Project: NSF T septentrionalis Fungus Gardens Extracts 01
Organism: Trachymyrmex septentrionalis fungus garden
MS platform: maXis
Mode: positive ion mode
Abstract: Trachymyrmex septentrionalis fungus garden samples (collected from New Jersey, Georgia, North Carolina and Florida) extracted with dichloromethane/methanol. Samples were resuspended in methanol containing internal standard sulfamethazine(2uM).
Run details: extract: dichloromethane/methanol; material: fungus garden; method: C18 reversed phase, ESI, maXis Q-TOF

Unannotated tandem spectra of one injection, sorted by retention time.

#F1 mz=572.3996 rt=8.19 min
- 233.1745|24
- 291.2163|29
- 331.2103|25
- 337.2058|25
- 368.3470|33
- 369.3557|39
- 389.2526|86
- 447.2917|100
- 448.2983|30
- 491.1471|30
- 505.3295|87
- 506.3293|20
- 569.3557|24
- 569.4641|27

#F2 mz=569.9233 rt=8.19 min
- 266.1379|11
- 291.1575|8
- 311.2933|12
- 313.1971|11
- 368.3518|100
- 369.3558|34
- 389.2459|14
- 394.3637|10
- 425.3128|7
- 447.2909|21
- 448.2945|8
- 503.3235|7
- 505.3336|24
- 563.3745|6

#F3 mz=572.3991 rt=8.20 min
- 266.1360|34
- 331.2062|33
- 368.3449|22
- 369.3550|60
- 371.2335|22
- 389.2516|43
- 390.2514|37
- 447.2929|100
- 448.2945|37
- 503.3195|21
- 505.3294|63
- 545.3683|24
- 561.3573|29
- 563.3638|23

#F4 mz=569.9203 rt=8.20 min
- 233.1730|16
- 266.1374|21
- 311.2995|15
- 313.2048|10
- 331.2120|15
- 368.3517|100
- 369.3526|58
- 389.2466|19
- 447.2906|57
- 503.3211|8
- 505.3312|25
- 561.3580|10
- 563.3737|17
- 564.3791|8

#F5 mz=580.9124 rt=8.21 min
- 233.1804|13
- 252.1895|17
- 313.1915|14
- 331.2063|15
- 366.3365|13
- 371.2433|24
- 389.2491|99
- 447.2932|100
- 448.3093|21
- 505.3321|40
- 563.3796|36
- 564.3842|25
- 565.3889|14
- 579.2654|13

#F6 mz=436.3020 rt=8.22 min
- 189.1628|10
- 212.0528|8
- 217.1667|7
- 225.1315|6
- 259.2399|8
- 298.9788|6
- 324.1778|34
- 356.2126|6
- 380.2149|8
- 394.3064|7
- 398.2251|8
- 417.1528|6
- 433.3334|6
- 436.3020|100

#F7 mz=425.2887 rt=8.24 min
- 197.0830|6
- 223.0510|6
- 224.1595|6
- 234.0247|6
- 271.1974|7
- 283.2091|6
- 299.0642|10
- 300.0703|6
- 344.0859|14
- 364.2462|6
- 383.2213|6
- 422.2943|6
- 423.3036|6
- 425.2845|100

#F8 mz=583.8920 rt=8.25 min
- 182.0886|3
- 310.1906|6
- 314.1967|3
- 389.2516|12
- 430.2897|4
- 447.3027|6
- 448.2937|5
- 449.3043|3
- 503.3206|4
- 505.3279|11
- 526.3922|3
- 564.3826|4
- 581.3315|3
- 583.8918|100

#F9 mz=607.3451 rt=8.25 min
- 191.1395|3
- 211.1306|3
- 273.0286|2
- 293.2236|2
- 307.2709|6
- 358.1107|3
- 379.1732|6
- 416.2294|3
- 435.1989|3
- 436.2226|2
- 507.2693|3
- 548.3434|3
- 605.3904|4
- 607.3436|100

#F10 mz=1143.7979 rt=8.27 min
- 184.0734|9
- 215.1591|6
- 262.0956|6
- 306.9064|6
- 563.5153|8
- 599.2300|6
- 738.5247|9
- 766.5642|5
- 776.3380|6
- 804.5632|14
- 865.5074|7
- 992.3516|5
- 1036.5602|6
- 1143.7917|100

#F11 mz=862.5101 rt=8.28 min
- 273.1068|8
- 599.5053|39
- 600.5062|20
- 603.5300|11
- 621.4902|35
- 622.4845|24
- 739.4286|9
- 745.4861|78
- 746.4807|33
- 747.4937|12
- 804.5496|100
- 805.5553|77
- 806.5627|42
- 859.4816|11

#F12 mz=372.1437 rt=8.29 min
- 167.9982|6
- 191.1418|11
- 239.0586|5
- 260.0189|47
- 261.0268|10
- 273.1717|5
- 315.2294|5
- 316.0795|100
- 317.0866|23
- 318.0717|5
- 331.2295|6
- 335.2464|5
- 343.2098|5
- 372.1486|50

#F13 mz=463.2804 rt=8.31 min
- 169.9905|3
- 221.0767|3
- 222.0445|5
- 255.1798|5
- 257.0122|3
- 277.9162|4
- 337.1973|4
- 355.2285|32
- 356.2319|7
- 356.2862|4
- 367.8076|5
- 429.2725|4
- 443.3737|4
- 463.2785|100

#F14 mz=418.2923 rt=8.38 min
- 183.1241|17
- 207.0291|15
- 256.0083|18
- 286.0371|14
- 306.1654|53
- 316.0802|21
- 318.0793|24
- 336.1647|24
- 337.2012|21
- 353.1754|19
- 364.0794|72
- 365.0786|15
- 383.2231|16
- 418.2907|100

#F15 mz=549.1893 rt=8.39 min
- 167.9911|15
- 184.0430|36
- 185.0506|12
- 198.0542|11
- 211.1341|11
- 224.0148|12
- 228.0683|100
- 334.0332|12
- 337.1905|13
- 377.0424|32
- 377.2064|10
- 395.0616|71
- 396.0552|29
- 503.3030|13

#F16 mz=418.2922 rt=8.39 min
- 217.1825|14
- 249.1943|14
- 254.0732|15
- 254.9542|14
- 260.0185|14
- 267.2069|24
- 283.1075|19
- 306.1595|28
- 334.1644|16
- 337.2041|27
- 364.0855|56
- 365.0919|15
- 371.1624|24
- 418.2891|100

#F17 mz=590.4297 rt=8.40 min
- 233.1779|21
- 234.1467|23
- 279.1819|37
- 280.1537|44
- 281.1420|18
- 310.2232|26
- 418.2205|38
- 474.2918|26
- 478.2456|21
- 529.3365|19
- 530.3388|100
- 531.3398|49
- 556.4242|19
- 588.3546|17

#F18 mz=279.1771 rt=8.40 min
- 179.9901|86
- 190.1497|23
- 193.0012|100
- 202.1250|58
- 211.1345|47
- 221.0415|44
- 241.0226|86

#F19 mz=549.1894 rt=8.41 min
- 167.9928|59
- 169.9914|17
- 224.0215|35
- 228.0649|99
- 228.0976|17
- 275.1267|18
- 377.0446|58
- 378.0397|34
- 382.2024|17
- 395.0590|100
- 396.0533|62
- 397.0465|18
- 443.2478|17
- 546.4955|18

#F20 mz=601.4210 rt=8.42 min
- 233.1753|19
- 313.2100|17
- 331.2106|24
- 371.2475|19
- 389.2496|54
- 390.2542|15
- 447.2943|100
- 448.3011|20
- 505.3335|72
- 506.3430|16
- 543.3730|24
- 561.3605|15
- 563.3772|63
- 564.3842|29

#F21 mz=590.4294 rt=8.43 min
- 233.1680|22
- 242.0982|15
- 262.1392|28
- 291.2155|22
- 298.1649|21
- 480.2509|16
- 502.1324|23
- 528.3297|15
- 530.3411|89
- 531.3392|39
- 569.5305|41
- 587.4112|83
- 588.3468|66
- 588.4130|100

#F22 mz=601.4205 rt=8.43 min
- 235.1838|17
- 309.2166|17
- 313.1996|16
- 331.2140|25
- 367.2671|20
- 371.2382|34
- 389.2561|77
- 447.2957|100
- 448.2979|30
- 503.3216|17
- 505.3302|66
- 506.3392|25
- 543.3781|17
- 563.3770|66

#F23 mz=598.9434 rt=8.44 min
- 233.1733|52
- 313.1985|33
- 331.2069|73
- 367.2719|21
- 371.2480|30
- 387.2278|18
- 389.2510|100
- 425.3102|35
- 447.2950|52
- 505.3291|71
- 506.3388|20
- 545.3593|17
- 563.3744|39
- 581.4174|21

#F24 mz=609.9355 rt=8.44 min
- 233.1784|32
- 331.2142|54
- 332.2084|17
- 371.2557|18
- 389.2535|100
- 447.2952|45
- 448.2952|37
- 505.3348|48
- 506.3320|16
- 561.3556|18
- 563.3782|58
- 564.3772|25
- 607.3448|76
- 608.3507|33

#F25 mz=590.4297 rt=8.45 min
- 234.1505|23
- 234.1800|32
- 281.1366|54
- 305.2446|25
- 385.2241|21
- 418.2241|32
- 479.2270|30
- 528.3326|24
- 530.3408|46
- 569.5356|70
- 570.5324|100
- 587.4052|79
- 588.3582|49
- 588.4036|35

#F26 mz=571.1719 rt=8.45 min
- 244.0085|8
- 287.1333|4
- 307.1573|3
- 331.2131|11
- 337.2048|3
- 369.1490|4
- 377.0427|7
- 399.0293|27
- 400.0259|5
- 401.0218|7
- 404.1835|37
- 405.1874|7
- 569.5288|19
- 571.1708|100

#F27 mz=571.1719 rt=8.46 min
- 210.0602|8
- 235.1315|6
- 244.0093|7
- 295.1184|6
- 313.2060|7
- 349.2332|9
- 377.0378|19
- 399.0211|30
- 400.0246|8
- 404.1855|36
- 405.1869|9
- 569.2925|7
- 569.5367|18
- 571.1691|100

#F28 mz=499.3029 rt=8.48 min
- 190.1225|3
- 199.9634|3
- 208.1771|2
- 218.1224|2
- 223.0907|3
- 228.0585|2
- 334.1975|2
- 335.2196|7
- 336.2256|3
- 343.2071|5
- 348.2330|5
- 349.2439|4
- 388.2305|2
- 499.3023|100

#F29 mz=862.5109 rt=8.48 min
- 262.0525|12
- 263.0475|7
- 599.5033|13
- 601.5192|7
- 621.4830|41
- 622.4830|15
- 623.4999|11
- 745.4766|74
- 746.4771|15
- 747.4861|15
- 804.5559|100
- 805.5542|37
- 806.5619|8
- 860.5591|9

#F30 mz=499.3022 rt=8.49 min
- 190.1658|3
- 204.1105|3
- 208.1264|4
- 237.1358|4
- 247.2036|11
- 313.2723|4
- 335.2179|25
- 336.2263|4
- 348.2305|7
- 349.2311|7
- 387.2227|4
- 442.2920|4
- 497.3374|7
- 499.3014|100

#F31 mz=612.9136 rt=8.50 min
- 197.1256|6
- 220.0611|6
- 229.0900|5
- 261.1986|7
- 311.2963|6
- 389.2556|11
- 447.2871|7
- 448.2881|7
- 505.3298|15
- 506.3462|7
- 563.3797|9
- 610.2365|6
- 610.4100|8
- 612.9129|100

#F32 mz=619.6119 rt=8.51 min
- 208.1468|2
- 228.2341|15
- 286.0319|3
- 293.1723|3
- 310.3091|100
- 311.3113|12
- 312.9860|2
- 353.9488|2
- 426.2752|2
- 435.1920|2
- 436.2043|2
- 539.9982|2
- 575.3742|2

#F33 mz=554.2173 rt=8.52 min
- 223.0661|12
- 224.0665|5
- 225.0441|11
- 239.1418|100
- 240.1480|10
- 281.0496|6
- 285.0101|16
- 299.0612|21
- 300.0571|5
- 301.0587|8
- 355.0694|17
- 356.0731|7
- 498.1535|5
- 554.2148|7

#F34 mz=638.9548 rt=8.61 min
- 195.1133|26
- 295.1811|26
- 295.2061|31
- 329.1834|26
- 333.1637|45
- 389.2462|73
- 390.2533|31
- 391.2472|26
- 408.3021|27
- 447.2937|77
- 448.2990|30
- 505.3298|100
- 621.4102|60
- 637.4185|35

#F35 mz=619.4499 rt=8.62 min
- 233.1706|21
- 243.1171|12
- 293.1876|14
- 315.2024|14
- 331.1643|15
- 331.2033|15
- 333.1426|12
- 337.1671|18
- 355.1937|14
- 469.2400|12
- 526.4807|11
- 544.3735|13
- 616.4318|14
- 617.4144|100

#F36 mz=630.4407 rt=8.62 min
- 215.1690|17
- 308.1527|27
- 309.2274|18
- 313.2014|28
- 332.2103|19
- 367.2676|39
- 389.2436|34
- 447.2880|100
- 448.2921|28
- 503.3500|18
- 505.3350|59
- 563.3843|32
- 572.3927|18
- 621.4003|15

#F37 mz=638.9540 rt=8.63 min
- 291.2122|26
- 297.2780|56
- 303.2207|22
- 319.2273|21
- 331.2148|44
- 389.2455|92
- 447.2957|100
- 448.2874|25
- 484.4760|23
- 505.3385|45
- 563.3812|42
- 622.4180|27
- 634.7268|24
- 637.4131|33

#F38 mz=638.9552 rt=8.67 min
- 233.1748|37
- 367.2616|28
- 371.2378|23
- 389.2517|96
- 390.2497|46
- 447.2936|91
- 448.2993|32
- 487.3221|26
- 505.3281|100
- 506.3352|24
- 563.3773|60
- 564.3624|23
- 620.4072|26
- 621.4122|29

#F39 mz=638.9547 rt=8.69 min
- 233.1712|62
- 313.1996|59
- 331.2074|28
- 389.2473|86
- 390.2537|30
- 429.2890|37
- 445.2748|38
- 447.2946|100
- 448.2915|46
- 503.3193|31
- 505.3286|78
- 563.3856|60
- 621.4183|54
- 637.4179|33

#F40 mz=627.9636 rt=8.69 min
- 197.1162|25
- 233.1726|44
- 308.1494|63
- 389.2596|85
- 390.2404|27
- 447.2885|100
- 448.2920|26
- 503.3191|22
- 505.3334|62
- 562.3663|24
- 563.3735|46
- 564.3805|41
- 621.4131|44
- 622.4191|23

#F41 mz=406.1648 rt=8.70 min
- 167.9920|51
- 211.1475|10
- 223.1425|8
- 229.0520|7
- 239.1781|100
- 239.2144|7
- 240.0551|9
- 240.1805|13
- 241.1941|15
- 258.2336|11
- 295.1483|8
- 306.1018|7
- 307.9857|7
- 403.3959|6

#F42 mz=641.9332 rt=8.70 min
- 233.1746|9
- 311.2938|7
- 331.2081|8
- 389.2494|12
- 390.2587|7
- 429.2910|6
- 447.2887|21
- 448.2890|11
- 503.3156|6
- 505.3342|15
- 562.3714|6
- 563.3719|8
- 621.4097|8
- 641.9354|100

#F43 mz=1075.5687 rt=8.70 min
- 212.1447|5
- 295.1246|7
- 299.2679|6
- 316.9904|5
- 337.1149|5
- 351.1770|5
- 423.2003|6
- 504.3355|5
- 513.3183|7
- 740.4148|6
- 791.5179|6
- 804.5373|10
- 805.5619|11
- 1075.5686|100

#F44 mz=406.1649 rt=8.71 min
- 167.9951|10
- 169.1007|6
- 183.1180|24
- 197.1326|10
- 236.1439|5
- 239.1808|100
- 240.1787|14
- 249.1239|5
- 254.0423|5
- 260.1598|11
- 325.2365|5
- 355.1865|6
- 380.0719|7
- 404.2943|7

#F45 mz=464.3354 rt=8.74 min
- 191.1045|35
- 209.1262|18
- 227.0389|18
- 232.1299|24
- 241.0308|23
- 243.1726|25
- 250.1419|100
- 266.1371|20
- 272.9268|18
- 306.1985|47
- 306.2744|27
- 352.2135|31
- 357.2391|22
- 464.3337|60

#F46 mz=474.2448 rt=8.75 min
- 173.1357|5
- 174.1385|5
- 191.1426|45
- 192.1429|8
- 201.1600|4
- 219.2119|4
- 272.0984|4
- 281.1888|4
- 309.2203|7
- 324.1365|9
- 418.1819|100
- 419.1815|28
- 420.1822|10
- 474.2447|62

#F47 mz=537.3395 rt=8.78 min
- 180.0883|15
- 211.0545|15
- 227.1487|14
- 236.1329|44
- 254.1405|28
- 278.1360|22
- 293.1777|14
- 299.0600|18
- 315.0737|18
- 340.1051|15
- 373.1212|15
- 425.2067|27
- 535.3196|36
- 537.3422|100

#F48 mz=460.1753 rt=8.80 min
- 209.1316|23
- 210.1309|5
- 215.1475|5
- 222.1022|6
- 223.1104|9
- 237.1279|100
- 238.1295|18
- 239.1387|5
- 279.1705|4
- 293.1888|20
- 315.0629|3
- 356.1116|32
- 357.1214|7
- 460.1763|10

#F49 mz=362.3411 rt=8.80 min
- 182.1521|22
- 210.1980|23
- 224.1978|14
- 238.2131|15
- 246.2260|14
- 250.2173|21
- 253.1899|17
- 263.2392|48
- 278.2472|26
- 280.2661|69
- 320.3320|13
- 360.2357|13
- 360.3633|13
- 362.3382|100

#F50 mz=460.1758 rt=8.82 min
- 181.1087|6
- 189.1306|10
- 209.0933|7
- 209.1365|28
- 215.1414|6
- 219.1158|6
- 222.1054|14
- 237.1280|100
- 239.1294|8
- 293.1886|29
- 300.0467|10
- 356.1111|44
- 357.1263|7
- 460.1716|13

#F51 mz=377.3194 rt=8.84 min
- 183.1170|13
- 184.0735|8
- 185.1353|7
- 197.1593|6
- 198.1122|6
- 199.1475|6
- 237.1611|8
- 255.1767|8
- 266.1971|5
- 293.2260|6
- 293.2849|6
- 294.2380|5
- 308.2454|8
- 377.3194|100

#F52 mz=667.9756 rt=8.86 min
- 233.1768|67
- 331.2068|28
- 389.2480|100
- 445.2822|29
- 446.2759|21
- 447.2917|92
- 448.2958|29
- 505.3405|81
- 506.3314|31
- 545.3806|24
- 563.3762|73
- 564.3779|36
- 621.4234|83
- 622.4193|21

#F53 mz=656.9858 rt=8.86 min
- 256.1616|41
- 313.1977|61
- 331.2064|79
- 389.2488|100
- 425.3111|38
- 447.2921|79
- 449.2984|37
- 505.3327|97
- 561.3597|41
- 563.3735|63
- 564.3777|51
- 619.4005|37
- 621.4135|70
- 622.4136|33

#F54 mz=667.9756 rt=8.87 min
- 233.1799|26
- 331.2069|36
- 389.2506|73
- 390.2560|24
- 429.2816|24
- 447.2926|100
- 448.2969|21
- 487.3230|21
- 503.3143|19
- 505.3379|95
- 563.3717|53
- 603.4007|25
- 619.4067|30
- 621.4100|61

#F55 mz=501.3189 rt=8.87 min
- 229.9362|2
- 237.1171|1
- 251.1261|2
- 255.1696|1
- 282.1501|1
- 305.0927|1
- 339.2335|3
- 340.2441|2
- 355.2103|1
- 363.1639|1
- 460.2898|2
- 498.3169|2
- 499.1691|1
- 501.3175|100

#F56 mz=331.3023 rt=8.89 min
- 185.1359|4
- 202.9481|6
- 236.1187|10
- 241.1043|9
- 241.1939|100
- 242.0935|4
- 242.1992|16
- 313.2070|10
- 314.2592|11
- 318.1659|6

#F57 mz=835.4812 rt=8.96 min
- 202.0738|1
- 291.1166|1
- 311.2943|1
- 357.1797|1
- 365.2117|1
- 575.4972|9
- 576.5050|5
- 663.3398|1
- 664.3464|1
- 776.4655|1
- 777.4703|1
- 804.5536|1
- 805.5605|1
- 835.4792|100

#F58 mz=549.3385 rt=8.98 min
- 183.0680|22
- 185.0797|100
- 186.0825|25
- 227.0924|20
- 376.1922|19
- 377.1839|25
- 379.2111|37
- 437.2169|69
- 439.2414|22
- 489.3096|30
- 491.3285|68
- 492.3312|21
- 547.4996|18
- 549.3425|91

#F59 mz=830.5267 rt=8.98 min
- 208.1987|11
- 311.2922|12
- 339.1888|10
- 382.1942|11
- 413.2175|23
- 434.1656|15
- 575.5010|44
- 576.5201|13
- 641.3511|63
- 642.3498|27
- 813.4935|100
- 814.5024|35
- 815.5015|12
- 828.6105|10

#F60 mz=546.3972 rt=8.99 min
- 183.0643|70
- 185.0869|100
- 186.0868|43
- 203.0924|18
- 207.0669|18
- 237.1591|16
- 287.2031|32
- 362.3424|16
- 363.1285|18
- 375.7688|16
- 434.2520|30
- 437.2135|62
- 543.4209|35
- 544.4318|41

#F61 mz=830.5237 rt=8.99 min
- 199.1492|11
- 229.1418|12
- 285.1597|9
- 340.1846|10
- 342.1963|12
- 413.2223|18
- 575.5053|68
- 576.4974|10
- 641.3533|94
- 642.3530|15
- 659.3749|25
- 813.4961|100
- 814.4996|38
- 815.4973|12

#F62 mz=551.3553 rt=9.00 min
- 185.0792|28
- 186.0817|7
- 267.0863|9
- 325.0885|8
- 379.2095|22
- 380.2128|6
- 439.2292|26
- 440.2380|5
- 491.3328|43
- 492.3339|9
- 493.3477|7
- 548.2908|6
- 549.3389|17
- 551.3510|100

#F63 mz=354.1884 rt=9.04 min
- 165.9749|3
- 166.9880|3
- 195.0640|2
- 226.0341|2
- 228.0471|43
- 229.0524|3
- 230.0446|2
- 256.1095|3
- 264.1521|3
- 268.0757|15
- 269.0717|3
- 272.1636|3
- 282.0919|2
- 354.1888|100

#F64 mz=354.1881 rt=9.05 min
- 184.0755|4
- 228.0491|24
- 229.0480|2
- 233.1869|2
- 255.0690|2
- 268.0790|11
- 269.0870|3
- 282.0883|2
- 310.3529|2
- 315.2007|2
- 339.2002|2
- 352.2045|2
- 352.3503|2
- 354.1882|100

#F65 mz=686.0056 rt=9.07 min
- 233.1737|37
- 263.1930|28
- 377.2182|24
- 389.2524|100
- 397.2209|30
- 425.3221|46
- 447.2897|42
- 448.3079|25
- 483.3501|38
- 505.3311|34
- 563.3678|54
- 619.4038|46
- 621.4149|51
- 679.4555|32

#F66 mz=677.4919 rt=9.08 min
- 195.1472|18
- 215.1615|19
- 233.1758|19
- 233.1969|17
- 234.1795|17
- 310.2292|19
- 318.2260|22
- 367.2645|41
- 425.3080|19
- 576.5006|50
- 618.3813|24
- 674.4593|100
- 675.4134|39
- 675.4670|90

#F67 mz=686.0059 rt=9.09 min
- 233.1738|62
- 313.1962|42
- 331.2023|39
- 338.3420|31
- 367.2724|39
- 389.2509|89
- 447.2892|100
- 505.3343|85
- 506.3426|37
- 533.3346|29
- 563.3764|79
- 603.4058|31
- 621.4236|43
- 622.4230|29

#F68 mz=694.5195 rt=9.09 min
- 231.1616|26
- 233.1706|31
- 310.2213|24
- 331.2027|30
- 360.3257|100
- 389.2504|51
- 390.2551|36
- 447.2925|77
- 505.3366|62
- 563.3750|85
- 576.4865|27
- 597.4868|35
- 621.4152|54
- 680.4645|24

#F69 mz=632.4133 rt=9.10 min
- 223.0610|43
- 224.0702|45
- 225.0421|42
- 226.0406|38
- 227.0365|28
- 248.1298|31
- 266.1370|55
- 283.0522|30
- 285.0169|36
- 293.1718|89
- 355.0742|44
- 356.0679|84
- 357.0650|58
- 632.4106|100

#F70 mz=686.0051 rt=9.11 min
- 233.1757|31
- 309.2237|23
- 313.1967|20
- 331.2050|25
- 349.2617|17
- 367.2726|22
- 389.2493|100
- 447.2936|33
- 505.3322|17
- 563.3673|32
- 621.4156|35
- 622.4076|24
- 679.4626|23
- 680.4564|19

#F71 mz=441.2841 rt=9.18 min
- 179.0532|29
- 180.0545|5
- 183.0514|6
- 191.1194|5
- 203.1081|5
- 207.1282|6
- 209.1325|5
- 229.1574|10
- 277.1635|100
- 278.1680|6
- 295.1703|87
- 296.1746|11
- 297.1732|5
- 423.1964|5

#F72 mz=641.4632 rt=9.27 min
- 168.0221|9
- 188.1438|12
- 207.1339|10
- 234.1484|18
- 262.1429|43
- 280.1511|49
- 281.1411|10
- 293.1694|16
- 298.1627|33
- 335.1925|10
- 477.3203|100
- 478.3252|27
- 529.3292|16
- 639.3930|12

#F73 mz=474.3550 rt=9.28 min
- 171.0135|2
- 195.0661|3
- 249.1223|3
- 250.1065|6
- 265.1491|2
- 273.1975|3
- 283.1711|4
- 327.1883|2
- 362.2294|47
- 362.2791|3
- 363.2347|9
- 364.2349|2
- 364.3573|2
- 474.3529|100

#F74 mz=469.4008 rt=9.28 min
- 182.1241|34
- 183.1189|16
- 192.1125|16
- 201.1276|15
- 210.1118|100
- 211.1175|33
- 226.1246|13
- 228.1245|77
- 257.9048|11
- 293.1775|11
- 311.7935|12
- 360.2100|12
- 364.3550|11
- 426.2456|14

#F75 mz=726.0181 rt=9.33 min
- 337.1043|19
- 338.1073|8
- 361.2163|9
- 364.3574|100
- 365.3644|8
- 389.2442|9
- 390.2576|8
- 413.2643|44
- 447.2902|15
- 505.3311|12
- 563.3683|9
- 589.5503|7
- 621.4184|12
- 679.4520|9

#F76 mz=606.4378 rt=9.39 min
- 217.1227|50
- 235.1312|54
- 258.1480|30
- 276.1600|100
- 277.1636|38
- 289.0832|37
- 322.1634|44
- 336.1819|82
- 337.1854|29
- 434.2927|48
- 494.3073|28
- 495.3197|26
- 541.4449|33
- 606.4358|61

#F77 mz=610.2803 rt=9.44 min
- 189.1255|5
- 217.1593|8
- 239.1408|5
- 276.1615|4
- 277.1595|3
- 281.1533|4
- 295.2048|100
- 296.2090|26
- 297.2119|4
- 323.1673|3
- 356.1159|11
- 443.2970|8
- 554.2145|6
- 610.2821|18

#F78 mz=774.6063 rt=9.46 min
- 184.0728|100
- 259.2423|23
- 263.2383|9
- 276.2703|18
- 277.2553|27
- 282.2740|19
- 283.2850|8
- 294.2819|28
- 295.2628|10
- 300.2870|27
- 559.5270|9
- 575.5012|57
- 576.5189|17
- 594.5475|19

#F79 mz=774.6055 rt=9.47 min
- 184.0736|100
- 259.2486|8
- 276.2711|10
- 277.2513|11
- 282.2822|22
- 294.2801|22
- 300.2888|25
- 519.3718|8
- 575.5040|34
- 576.5289|28
- 577.5089|9
- 577.5375|9
- 589.5123|8
- 594.5402|7

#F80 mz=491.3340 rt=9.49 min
- 241.1941|93
- 260.1245|18
- 265.0648|14
- 321.1239|13
- 322.1296|17
- 328.1938|12
- 368.2932|35
- 369.2969|23
- 377.1822|40
- 379.2068|17
- 413.2309|12
- 431.3585|13
- 476.3654|15
- 491.3312|100

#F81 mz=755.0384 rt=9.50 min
- 184.0732|100
- 206.1379|29
- 233.1712|34
- 331.2151|57
- 362.1642|27
- 389.2510|66
- 447.2941|69
- 505.3368|90
- 563.3812|45
- 613.5612|28
- 621.4118|59
- 679.4654|49
- 737.4951|28
- 753.5097|36

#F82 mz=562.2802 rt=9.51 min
- 189.1265|4
- 191.1437|4
- 233.1511|4
- 247.2060|100
- 248.2090|17
- 249.2083|4
- 251.0478|6
- 282.2800|11
- 299.3071|3
- 310.3113|15
- 356.1121|15
- 395.2953|7
- 506.2171|7
- 562.2794|14

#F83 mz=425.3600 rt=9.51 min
- 191.1413|6
- 205.1572|3
- 220.1229|2
- 228.0419|2
- 257.2227|2
- 259.2369|1
- 260.0208|10
- 316.0835|19
- 339.2214|2
- 339.3508|2
- 372.1444|15
- 410.6830|2
- 423.2851|2
- 425.3605|100

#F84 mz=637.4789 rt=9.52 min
- 223.1443|74
- 251.1428|35
- 269.1478|65
- 270.1542|26
- 335.1940|27
- 353.2101|50
- 363.2597|33
- 381.2740|100
- 423.2873|79
- 441.2901|36
- 465.3227|33
- 493.3979|33
- 553.4271|37
- 637.4719|32

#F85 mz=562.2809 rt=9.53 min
- 189.1286|4
- 231.1735|3
- 233.1533|6
- 247.2056|100
- 248.2101|17
- 282.2790|3
- 310.3103|4
- 339.2330|3
- 356.1136|12
- 357.1156|3
- 395.2949|8
- 396.2988|2
- 506.2181|5
- 562.2813|15

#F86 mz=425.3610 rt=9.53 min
- 173.0360|4
- 189.1625|4
- 191.1424|8
- 197.1310|3
- 223.1044|4
- 241.1884|4
- 258.1791|3
- 260.0138|7
- 261.2110|6
- 298.1174|3
- 316.0863|14
- 372.1526|3
- 378.1602|3
- 425.3609|100

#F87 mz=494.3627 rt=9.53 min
- 192.1038|4
- 198.1220|4
- 216.0994|6
- 217.1113|3
- 241.1913|7
- 260.1281|13
- 341.2580|4
- 370.2419|5
- 418.1842|5
- 424.2843|25
- 425.2878|5
- 476.3570|9
- 478.3538|5
- 494.3626|100

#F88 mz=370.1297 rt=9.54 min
- 165.9776|4
- 166.9846|7
- 167.9885|3
- 168.9855|5
- 199.9662|100
- 200.9688|15
- 201.9599|18
- 258.0063|3
- 286.0682|5
- 313.0603|7
- 314.0674|17
- 315.0722|5
- 316.0661|3
- 370.1282|12

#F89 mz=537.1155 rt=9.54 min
- 314.0660|19
- 315.0681|4
- 370.1288|100
- 371.1314|22
- 372.1269|9

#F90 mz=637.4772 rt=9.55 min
- 223.1439|100
- 269.1483|88
- 311.1580|25
- 335.2003|35
- 353.2047|88
- 354.2029|27
- 381.2747|96
- 382.2777|45
- 423.2885|29
- 441.2895|22
- 465.3352|53
- 553.4167|38
- 577.4561|50
- 637.4679|58

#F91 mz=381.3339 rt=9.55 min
- 265.1807|11
- 266.1932|6
- 307.1379|5
- 320.1449|16
- 321.1516|32
- 322.1569|7
- 323.2943|7
- 363.1962|9
- 364.2024|50
- 365.2089|7
- 378.2261|16
- 379.2276|100
- 379.3598|11
- 381.3329|7
